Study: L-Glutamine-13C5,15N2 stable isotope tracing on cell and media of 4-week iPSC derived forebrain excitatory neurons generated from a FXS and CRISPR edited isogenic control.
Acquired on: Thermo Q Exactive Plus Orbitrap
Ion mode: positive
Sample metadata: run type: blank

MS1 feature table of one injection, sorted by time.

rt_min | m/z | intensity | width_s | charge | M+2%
2.48 | 628.253 | 3.5e5 | 6 | - | -
2.48 | 256.175 | 3.2e5 | 6 | - | -
2.48 | 488.182 | 3.1e5 | 6 | - | -
2.48 | 198.149 | 2.9e5 | 10 | - | -
2.48 | 279.134 | 2.6e5 | 7 | - | -
2.48 | 460.217 | 2.5e5 | 6 | - | -
2.48 | 274.107 | 2.5e5 | 6 | - | -
2.48 | 453.343 | 2.3e5 | 7 | - | -
2.48 | 297.102 | 2.1e5 | 7 | - | -
2.48 | 174.149 | 2.1e5 | 12 | - | -
2.48 | 281.149 | 2.0e5 | 7 | - | -
2.48 | 210.113 | 1.9e5 | 7 | - | -
2.48 | 171.185 | 1.8e5 | 32 | - | -
2.48 | 490.125 | 1.7e5 | 7 | - | -
2.48 | 201.160 | 1.6e5 | 10 | - | -
2.48 | 145.076 | 1.5e5 | 12 | - | -
2.48 | 204.123 | 1.5e5 | 6 | - | -
2.48 | 258.150 | 1.4e5 | 6 | - | -
2.48 | 617.169 | 1.2e5 | 15 | - | -
2.48 | 183.102 | 1.2e5 | 29 | - | -
2.48 | 323.107 | 1.1e5 | 10 | - | -
2.48 | 212.128 | 1.1e5 | 9 | - | -
2.48 | 218.139 | 9.7e4 | 10 | - | -
2.48 | 211.108 | 8.9e4 | 15 | - | -
2.48 | 238.107 | 8.1e4 | 12 | - | -
2.48 | 202.144 | 6.5e4 | 12 | - | -
2.48 | 173.092 | 5.8e4 | 19 | - | -
2.50 | 353.116 | 8.3e5 | 6 | 1 | -
2.50 | 402.212 | 4.1e5 | 7 | - | -
2.50 | 360.134 | 4.0e5 | 6 | - | -
2.50 | 611.161 | 3.5e5 | 7 | 1 | -
2.50 | 340.259 | 2.2e5 | 7 | - | -
2.50 | 176.107 | 1.3e5 | 7 | - | -
2.50 | 133.086 | 1.2e5 | 12 | - | -
2.50 | 89.060 | 9.7e4 | 15 | - | -
2.50 | 217.064 | 7.0e4 | 13 | - | -
2.50 | 189.123 | 6.8e4 | 70 | - | -
2.52 | 497.159 | 4.0e5 | 13 | - | -
2.52 | 452.185 | 2.7e5 | 9 | - | -
2.52 | 227.175 | 2.6e5 | 23 | - | -
2.52 | 306.124 | 2.1e5 | 16 | - | -
2.52 | 563.221 | 1.7e5 | 13 | - | -
2.52 | 444.137 | 1.6e5 | 13 | - | -
2.52 | 144.048 | 1.2e5 | 13 | - | -
2.52 | 128.791 | 1.1e5 | 12 | - | -
2.52 | 140.107 | 1.0e5 | 17 | - | -
2.52 | 283.112 | 9.3e4 | 7 | - | -
2.52 | 228.123 | 9.2e4 | 25 | - | -
2.52 | 726.256 | 8.0e4 | 17 | - | -
2.52 | 208.097 | 7.0e4 | 23 | - | -
2.52 | 736.276 | 6.7e4 | 7 | - | -
2.52 | 541.165 | 6.6e4 | 22 | - | -
2.52 | 177.113 | 5.4e4 | 49 | - | -
2.52 | 170.129 | 5.0e4 | 32 | - | -
2.52 | 132.081 | 5.0e4 | 29 | - | -
2.55 | 758.259 | 2.1e5 | 10 | 1 | -
2.55 | 748.239 | 2.1e5 | 29 | 1 | -
2.55 | 146.154 | 1.2e5 | 10 | - | -
2.55 | 265.112 | 1.0e5 | 23 | - | -
2.55 | 338.123 | 9.5e4 | 9 | - | -
2.55 | 274.128 | 9.2e4 | 16 | - | -
2.55 | 330.191 | 8.8e4 | 13 | - | -
2.55 | 189.131 | 6.6e4 | 36 | - | -
2.55 | 140.038 | 6.5e4 | 26 | - | -
2.57 | 158.060 | 2.8e5 | 22 | - | -
2.57 | 281.107 | 1.0e5 | 15 | - | -
2.57 | 515.137 | 9.1e4 | 12 | - | -
2.57 | 215.139 | 7.8e4 | 33 | - | -
2.57 | 230.139 | 7.1e4 | 22 | - | -
2.57 | 229.118 | 6.5e4 | 39 | - | -
2.57 | 142.061 | 6.1e4 | 13 | - | -
2.60 | 231.149 | 6.3e4 | 32 | - | -
2.60 | 173.071 | 5.9e4 | 12 | - | -
2.62 | 188.128 | 7.1e5 | 44 | - | -
2.62 | 251.160 | 3.4e5 | 33 | - | -
2.62 | 142.123 | 2.7e5 | 35 | - | -
2.62 | 559.134 | 2.7e5 | 31 | 1 | -
2.62 | 178.086 | 1.1e5 | 33 | - | -
2.62 | 235.080 | 6.8e4 | 31 | - | -
2.62 | 146.060 | 4.9e4 | 12 | - | -
2.62 | 175.119 | 4.7e4 | 26 | - | -
2.62 | 268.177 | 4.7e4 | 26 | - | -
2.62 | 259.190 | 3.6e4 | 7 | - | -
2.65 | 194.081 | 3.3e5 | 31 | - | -
2.65 | 261.123 | 1.2e5 | 25 | - | -
2.65 | 124.076 | 1.1e5 | 28 | - | -
2.65 | 186.124 | 8.5e4 | 152 | - | -
2.65 | 226.084 | 6.4e4 | 10 | - | -
2.65 | 684.202 | 6.3e4 | 32 | - | -
2.65 | 585.258 | 6.2e4 | 15 | - | -
2.65 | 263.121 | 6.1e4 | 16 | - | -
2.65 | 206.067 | 4.5e4 | 7 | - | -
2.65 | 200.237 | 4.3e4 | 19 | - | -
2.65 | 429.279 | 4.0e4 | 17 | - | -
2.65 | 129.055 | 3.7e4 | 13 | - | -
2.67 | 222.053 | 1.8e5 | 16 | - | -
2.67 | 249.135 | 1.0e5 | 26 | - | -
2.67 | 210.076 | 8.5e4 | 25 | - | -
2.67 | 258.076 | 6.2e4 | 12 | - | -
2.67 | 208.133 | 5.5e4 | 9 | - | -
2.67 | 227.139 | 4.9e4 | 9 | - | -
2.67 | 190.144 | 3.8e4 | 9 | - | -
2.69 | 181.026 | 4.3e5 | 16 | - | -
2.69 | 122.060 | 1.6e5 | 16 | - | -
2.69 | 198.053 | 1.6e5 | 16 | - | -
2.69 | 160.076 | 1.2e5 | 16 | - | -
2.69 | 130.098 | 4.3e4 | 12 | - | -
2.69 | 309.227 | 4.0e4 | 22 | - | -
2.69 | 162.058 | 3.9e4 | 15 | - | -
2.72 | 209.103 | 5.9e4 | 26 | - | -
2.72 | 195.084 | 5.1e4 | 13 | - | -
2.72 | 155.107 | 5.0e4 | 39 | - | -
2.74 | 90.092 | 9.1e5 | 118 | - | -
2.74 | 242.284 | 4.9e5 | 22 | 1 | -
2.74 | 130.123 | 3.0e5 | 193 | - | -
2.74 | 269.149 | 1.2e5 | 39 | - | -
2.74 | 226.107 | 1.1e5 | 45 | - | -
2.74 | 339.264 | 4.8e4 | 36 | - | -
2.74 | 165.113 | 3.8e4 | 13 | - | -
2.77 | 138.091 | 2.5e5 | 17 | - | -
2.77 | 283.122 | 2.4e5 | 32 | - | -
2.77 | 133.076 | 5.8e4 | 39 | - | -
2.77 | 123.081 | 5.1e4 | 13 | - | -
2.77 | 156.150 | 4.4e4 | 20 | - | -
2.77 | 169.076 | 4.3e4 | 7 | - | -
2.77 | 436.342 | 4.1e4 | 13 | - | -
2.77 | 560.470 | 4.0e4 | 10 | - | -
2.79 | 183.076 | 2.4e5 | 15 | - | -
2.79 | 245.150 | 5.8e4 | 22 | - | -
2.79 | 218.081 | 4.3e4 | 22 | - | -
2.82 | 376.305 | 3.8e4 | 12 | - | -
2.84 | 151.096 | 5.4e5 | 17 | 1 | -
2.84 | 182.081 | 1.1e5 | 16 | - | -
2.84 | 175.087 | 8.9e4 | 32 | - | -
2.84 | 120.056 | 5.7e4 | 33 | - | -
2.84 | 96.064 | 3.3e4 | 16 | - | -
2.86 | 150.055 | 4.0e5 | 19 | 1 | -
2.86 | 128.954 | 3.3e5 | 29 | - | -
2.86 | 168.123 | 9.8e4 | 20 | - | -
2.86 | 196.097 | 7.7e4 | 49 | - | -
2.86 | 168.102 | 6.9e4 | 45 | - | -
2.86 | 321.087 | 4.6e4 | 13 | - | -
2.86 | 165.077 | 4.5e4 | 13 | - | -
2.86 | 209.128 | 3.4e4 | 10 | - | -
2.86 | 234.149 | 3.3e4 | 9 | - | -
2.89 | 206.139 | 5.9e5 | 23 | 1 | -
2.89 | 147.055 | 1.9e5 | 22 | - | -
2.89 | 220.010 | 1.2e5 | 22 | - | -
2.89 | 120.066 | 5.4e4 | 20 | - | -
2.89 | 405.199 | 4.3e4 | 28 | - | -
2.89 | 258.170 | 4.1e4 | 10 | - | -
2.91 | 190.050 | 2.1e5 | 32 | - | -
2.91 | 121.076 | 8.8e4 | 80 | - | -
2.91 | 153.077 | 5.7e4 | 22 | - | -
2.91 | 105.111 | 5.5e4 | 35 | - | -
2.91 | 234.185 | 5.1e4 | 35 | - | -
2.91 | 74.072 | 4.9e4 | 17 | - | -
2.91 | 178.098 | 4.7e4 | 13 | - | -
2.91 | 158.165 | 4.0e4 | 26 | - | -
2.91 | 104.037 | 3.7e4 | 26 | - | -
2.94 | 246.133 | 2.9e5 | 29 | - | -
2.94 | 135.092 | 9.0e4 | 110 | - | -
2.94 | 165.139 | 3.6e4 | 12 | - | -
2.96 | 161.071 | 4.4e5 | 13 | - | -
2.96 | 685.203 | 4.4e4 | 22 | - | -
3.01 | 104.107 | 8.4e5 | 169 | - | -
3.01 | 142.098 | 6.7e4 | 36 | - | -
3.01 | 288.086 | 6.3e4 | 22 | - | -
3.01 | 255.097 | 6.0e4 | 7 | - | -
3.03 | 98.072 | 7.3e5 | 35 | 1 | -
3.03 | 181.108 | 5.7e5 | 22 | 1 | -
3.03 | 550.628 | 8.1e4 | 32 | - | -
3.03 | 150.103 | 6.9e4 | 45 | - | -
3.03 | 515.137 | 4.9e4 | 16 | - | -
3.03 | 238.180 | 3.9e4 | 10 | - | -
3.03 | 111.044 | 3.7e4 | 19 | - | -
3.06 | 136.062 | 9.0e5 | 41 | - | -
3.06 | 127.087 | 8.4e5 | 84 | - | -
3.06 | 174.055 | 4.8e5 | 26 | - | -
3.06 | 172.097 | 3.0e5 | 23 | - | -
3.06 | 280.121 | 7.9e4 | 54 | - | -
3.06 | 150.077 | 6.0e4 | 32 | - | -
3.06 | 102.067 | 5.2e4 | 44 | - | -
3.06 | 913.187 | 4.7e4 | 14 | - | -
3.06 | 188.071 | 4.5e4 | 20 | - | -
3.08 | 216.123 | 6.7e5 | 35 | - | -
3.08 | 170.118 | 4.0e5 | 45 | - | -
3.08 | 190.107 | 3.2e5 | 33 | - | -
3.08 | 358.091 | 3.0e5 | 44 | - | -
3.08 | 168.113 | 8.2e4 | 67 | - | -
3.08 | 228.145 | 6.6e4 | 74 | - | -
3.08 | 103.131 | 6.1e4 | 41 | - | -
3.08 | 286.958 | 5.7e4 | 19 | - | -
3.08 | 178.108 | 5.5e4 | 13 | - | -
3.08 | 280.095 | 5.3e4 | 25 | - | -
3.08 | 173.092 | 4.8e4 | 22 | - | -
3.08 | 226.180 | 4.6e4 | 25 | - | -
3.08 | 240.142 | 4.5e4 | 12 | - | -
3.08 | 85.040 | 4.5e4 | 32 | - | -
3.08 | 117.091 | 3.9e4 | 10 | - | -
3.11 | 73.077 | 7.3e5 | 42 | - | -
3.11 | 113.071 | 6.1e5 | 198 | - | -
3.11 | 124.052 | 4.9e5 | 6 | - | -
3.11 | 399.027 | 1.6e5 | 19 | - | -
3.11 | 250.107 | 1.2e5 | 39 | - | -
3.11 | 179.093 | 7.3e4 | 36 | - | -
3.11 | 184.108 | 5.7e4 | 48 | - | -
3.11 | 186.222 | 5.7e4 | 42 | - | -
3.11 | 116.127 | 5.5e4 | 26 | - | -
3.11 | 193.108 | 5.3e4 | 75 | - | -
3.11 | 71.061 | 4.8e4 | 52 | - | -
3.11 | 197.092 | 3.5e4 | 15 | - | -
3.13 | 208.154 | 6.9e5 | 23 | 1 | -
3.13 | 708.510 | 6.4e4 | 32 | - | -
3.15 | 83.061 | 8.9e5 | 64 | - | -
3.15 | 279.091 | 4.7e5 | 22 | - | -
3.15 | 133.105 | 6.9e4 | 103 | - | -
3.15 | 84.056 | 6.8e4 | 119 | - | -
3.15 | 200.165 | 4.8e4 | 14 | - | -
3.18 | 315.112 | 5.1e5 | 26 | 1 | -
3.18 | 284.197 | 2.0e5 | 25 | - | -
3.18 | 218.175 | 1.7e5 | 22 | - | -
3.18 | 235.137 | 1.4e5 | 25 | - | -
3.18 | 120.048 | 1.1e5 | 13 | - | -
3.18 | 297.138 | 7.5e4 | 25 | - | -
3.18 | 189.066 | 7.4e4 | 26 | - | -
3.18 | 191.179 | 5.2e4 | 29 | - | -
3.20 | 164.082 | 8.1e5 | 14 | 1 | -
3.20 | 80.050 | 7.5e5 | 16 | 1 | -
3.20 | 97.040 | 7.3e5 | 6 | - | -
3.20 | 119.061 | 5.7e5 | 13 | 1 | -
3.20 | 157.170 | 5.4e5 | 32 | 1 | -
3.20 | 452.185 | 1.4e5 | 22 | - | -
3.20 | 133.097 | 1.1e5 | 133 | - | -
3.20 | 217.126 | 8.8e4 | 32 | - | -
3.20 | 398.232 | 8.3e4 | 146 | - | -
3.20 | 167.118 | 8.0e4 | 149 | - | -
3.20 | 215.103 | 6.6e4 | 42 | - | -
3.20 | 453.343 | 6.6e4 | 30 | - | -
3.20 | 199.116 | 6.5e4 | 48 | - | -
3.20 | 150.091 | 6.3e4 | 65 | - | -
3.20 | 585.258 | 5.5e4 | 33 | - | -
3.20 | 440.054 | 4.7e4 | 12 | - | -
3.20 | 326.280 | 3.9e4 | 17 | - | -
3.23 | 96.045 | 3.3e5 | 23 | - | -
3.23 | 145.097 | 2.7e5 | 234 | - | -
3.23 | 183.113 | 7.1e4 | 91 | - | -
3.23 | 212.165 | 7.1e4 | 14 | - | -
3.23 | 236.164 | 6.7e4 | 28 | - | -
3.23 | 208.170 | 6.4e4 | 12 | - | -
3.23 | 175.058 | 5.9e4 | 25 | - | -
3.23 | 309.227 | 5.0e4 | 9 | - | -
3.23 | 171.109 | 4.8e4 | 10 | - | -
3.25 | 123.062 | 4.0e5 | 12 | - | -
3.25 | 237.134 | 2.0e5 | 19 | - | -
3.25 | 138.055 | 2.0e5 | 17 | - | -
3.25 | 167.085 | 1.2e5 | 7 | - | -
3.25 | 131.061 | 8.2e4 | 35 | - | -
3.25 | 204.102 | 6.6e4 | 78 | - | -
3.25 | 663.453 | 6.5e4 | 39 | - | -
3.25 | 175.108 | 6.4e4 | 46 | - | -
3.25 | 150.066 | 5.8e4 | 25 | - | -
3.25 | 278.122 | 5.7e4 | 25 | - | -
3.25 | 684.202 | 5.0e4 | 36 | - | -
3.25 | 597.185 | 4.4e4 | 12 | - | -
3.25 | 178.036 | 3.9e4 | 10 | - | -
3.27 | 123.099 | 2.0e5 | 17 | - | -
3.27 | 123.042 | 2.0e5 | 9 | - | -
3.27 | 115.050 | 9.8e4 | 65 | - | -
3.27 | 220.108 | 8.9e4 | 29 | - | -
3.27 | 236.129 | 7.2e4 | 27 | - | -
3.27 | 225.123 | 6.7e4 | 29 | - | -
3.27 | 178.098 | 6.6e4 | 20 | - | -
3.27 | 628.194 | 6.2e4 | 10 | - | -
3.27 | 206.067 | 5.8e4 | 96 | - | -
3.27 | 213.094 | 4.9e4 | 9 | - | -
3.27 | 230.139 | 4.8e4 | 14 | - | -
3.30 | 123.044 | 1.6e5 | 14 | - | -
3.30 | 596.190 | 1.5e5 | 22 | - | -
3.30 | 235.119 | 8.9e4 | 17 | - | -
3.30 | 611.160 | 8.2e4 | 23 | - | -
3.30 | 170.093 | 6.6e4 | 84 | - | -
3.30 | 163.112 | 5.6e4 | 100 | - | -
3.30 | 227.103 | 5.5e4 | 19 | - | -
3.30 | 135.067 | 4.4e4 | 10 | - | -
3.30 | 265.118 | 4.3e4 | 10 | - | -
3.30 | 328.296 | 4.1e4 | 30 | - | -
3.32 | 73.077 | 5.0e5 | 6 | - | -
3.32 | 174.112 | 3.8e5 | 38 | - | -
3.32 | 144.066 | 3.7e5 | 28 | - | -
3.32 | 139.098 | 2.9e5 | 17 | - | -
3.32 | 123.064 | 1.9e5 | 13 | - | -
3.32 | 110.097 | 6.8e4 | 68 | - | -
3.32 | 280.121 | 5.4e4 | 17 | - | -
3.32 | 141.077 | 5.2e4 | 13 | - | -
3.35 | 278.102 | 2.8e5 | 19 | - | -
3.35 | 168.090 | 2.8e5 | 19 | - | -
3.35 | 128.107 | 2.3e5 | 32 | - | -
3.35 | 617.169 | 1.4e5 | 14 | - | -
3.35 | 150.103 | 1.0e5 | 20 | - | -
3.35 | 148.087 | 9.6e4 | 99 | - | -
3.35 | 164.093 | 7.4e4 | 48 | - | -
3.35 | 138.103 | 7.4e4 | 67 | - | -
3.35 | 639.150 | 6.9e4 | 12 | - | -
3.35 | 104.037 | 6.9e4 | 65 | - | -
3.35 | 108.056 | 6.9e4 | 41 | - | -
3.35 | 120.102 | 6.6e4 | 81 | - | -
3.35 | 155.093 | 6.0e4 | 12 | - | -
3.35 | 316.175 | 5.9e4 | 29 | - | -
3.35 | 165.077 | 5.8e4 | 28 | - | -
3.35 | 233.186 | 4.7e4 | 12 | - | -
3.35 | 231.134 | 3.9e4 | 25 | - | -
3.37 | 97.076 | 9.0e5 | 64 | 1 | 7
3.37 | 83.061 | 8.9e5 | 26 | - | -
3.37 | 370.139 | 5.4e5 | 33 | 1 | -
3.37 | 110.072 | 3.9e5 | 71 | - | -
3.37 | 124.087 | 3.3e5 | 110 | - | -
3.37 | 140.082 | 3.2e5 | 78 | - | -
3.37 | 101.071 | 2.7e5 | 65 | - | -
3.37 | 205.064 | 2.4e5 | 23 | - | -
3.37 | 85.077 | 2.3e5 | 81 | - | -
3.37 | 136.087 | 2.1e5 | 55 | - | -
3.37 | 137.082 | 1.7e5 | 61 | - | -
3.37 | 149.082 | 1.2e5 | 62 | - | -
3.37 | 259.108 | 1.1e5 | 26 | - | -
3.37 | 185.128 | 8.1e4 | 44 | - | -
3.37 | 179.093 | 7.8e4 | 16 | - | -
3.37 | 70.049 | 5.6e4 | 10 | - | -
3.37 | 175.119 | 5.1e4 | 57 | - | -
3.37 | 214.107 | 4.7e4 | 16 | - | -
3.37 | 91.095 | 4.7e4 | 58 | - | -
3.37 | 159.100 | 4.6e4 | 20 | - | -
3.39 | 136.062 | 8.4e5 | 38 | - | -
3.39 | 95.061 | 6.2e5 | 98 | - | -
3.39 | 143.082 | 4.1e5 | 38 | - | -
3.39 | 122.072 | 3.5e5 | 45 | - | -
3.39 | 277.118 | 3.5e5 | 26 | - | -
3.39 | 165.114 | 2.6e5 | 16 | - | -
3.39 | 166.050 | 2.0e5 | 16 | - | -
3.39 | 438.206 | 1.9e5 | 25 | 1 | -
3.39 | 148.043 | 1.6e5 | 17 | - | -
3.39 | 125.082 | 1.4e5 | 78 | - | -
3.39 | 154.097 | 1.4e5 | 68 | - | -
3.39 | 163.098 | 1.3e5 | 55 | - | -
3.39 | 167.100 | 1.0e5 | 14 | - | -
3.39 | 126.103 | 9.4e4 | 54 | - | -
3.39 | 182.092 | 7.4e4 | 115 | - | -
3.39 | 187.144 | 7.0e4 | 55 | - | -
3.39 | 200.237 | 6.4e4 | 86 | - | -
3.39 | 99.067 | 5.9e4 | 17 | - | -
3.39 | 269.211 | 5.9e4 | 26 | - | -
3.39 | 233.149 | 5.6e4 | 22 | - | -
3.39 | 177.113 | 5.5e4 | 29 | - | -
3.39 | 85.040 | 5.1e4 | 9 | - | -
3.39 | 226.180 | 4.9e4 | 29 | - | -
3.39 | 133.076 | 4.7e4 | 16 | - | -
3.39 | 207.124 | 4.3e4 | 19 | - | -
3.39 | 156.991 | 3.7e4 | 12 | - | -
3.42 | 126.066 | 7.0e5 | 16 | - | -
3.42 | 148.097 | 4.8e5 | 20 | - | -
3.42 | 159.092 | 1.2e5 | 19 | - | -
3.42 | 290.102 | 7.7e4 | 20 | - | -
3.42 | 125.038 | 4.6e4 | 26 | - | -
3.42 | 227.139 | 4.3e4 | 19 | - | -
3.42 | 212.085 | 4.2e4 | 28 | - | -
3.44 | 197.092 | 4.6e4 | 57 | - | -
3.47 | 130.086 | 5.5e5 | 17 | 1 | -
3.47 | 152.107 | 7.0e4 | 102 | - | -
3.47 | 133.064 | 3.9e4 | 29 | - | -
3.49 | 197.103 | 1.3e5 | 23 | - | -
3.49 | 215.103 | 5.8e4 | 57 | - | -
3.49 | 234.918 | 4.8e4 | 17 | - | -
3.52 | 224.038 | 2.7e5 | 15 | 1 | -
3.52 | 232.118 | 2.3e5 | 20 | - | -
3.52 | 115.070 | 3.8e4 | 7 | - | -
3.52 | 164.071 | 3.6e4 | 15 | - | -
3.52 | 129.139 | 3.5e4 | 16 | - | -
3.52 | 259.190 | 3.5e4 | 12 | - | -
3.52 | 248.113 | 3.4e4 | 9 | - | -
3.54 | 219.076 | 9.3e4 | 23 | - | -
3.54 | 266.080 | 6.6e4 | 28 | - | -
3.54 | 206.093 | 5.6e4 | 23 | - | -
3.54 | 336.311 | 3.7e4 | 9 | - | -
3.54 | 166.123 | 3.3e4 | 7 | - | -
3.56 | 128.954 | 6.3e5 | 57 | - | -
3.56 | 144.927 | 1.8e5 | 57 | - | -
3.56 | 212.033 | 7.8e4 | 55 | - | -
3.56 | 135.081 | 4.9e4 | 12 | - | -
3.56 | 171.076 | 4.6e4 | 22 | - | -
3.56 | 215.158 | 3.9e4 | 19 | - | -
3.59 | 156.102 | 2.6e5 | 29 | - | -
3.59 | 154.050 | 1.3e5 | 13 | - | -
3.59 | 204.123 | 1.0e5 | 33 | - | -
3.59 | 239.069 | 5.9e4 | 35 | - | -
3.59 | 531.408 | 4.6e4 | 9 | - | -
3.59 | 296.051 | 3.9e4 | 23 | - | -
3.59 | 322.118 | 3.6e4 | 15 | - | -
3.59 | 97.085 | 3.4e4 | 9 | - | -
3.61 | 114.092 | 8.8e5 | 19 | - | -
3.61 | 268.118 | 5.3e5 | 26 | 1 | -
